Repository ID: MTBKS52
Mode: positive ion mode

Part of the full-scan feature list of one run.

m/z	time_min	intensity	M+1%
323.086	1.81	1.2e2	-
332.140	1.82	1.7e2	-
420.186	1.84	1.1e2	-
182.076	1.87	1.2e3	-
165.056	1.87	4.6e2	-
183.087	1.87	2.0e2	-
136.080	1.87	1.9e2	-
307.081	1.88	4.6e2	-
101.026	1.89	1.6e2	-
101.024	1.89	1.7e2	-
268.108	1.98	3.7e2	-
133.106	2.04	1.8e2	-
568.142	2.21	1.9e2	-
305.125	2.42	2.8e2	-
158.965	2.42	1.5e2	-
167.094	2.55	4.1e2	-
217.108	2.66	1.7e2	-
235.145	2.89	3.1e2	-
319.141	2.93	4.2e2	-
227.179	3.03	3.1e2	-
158.965	3.03	1.7e2	-
249.159	3.03	9.3e1	-
236.153	3.08	1.2e2	-
205.093	3.19	1.2e3	-
189.078	3.19	2.2e2	-
307.173	3.23	1.7e2	-
158.967	3.32	1.7e2	-
209.157	3.36	1.1e2	-
409.079	3.37	3.3e2	-
795.168	3.37	2.5e2	-
826.100	3.37	1.6e2	-
323.076	3.42	9.2e2	-
354.007	3.42	3.4e2	-
139.041	3.42	2.9e2	-
655.110	3.42	1.5e2	-
449.166	3.43	7.5e2	-
347.139	3.55	2.4e2	-
409.079	3.55	2.0e2	-
177.058	3.56	3.0e2	-
603.134	3.60	2.8e2	-
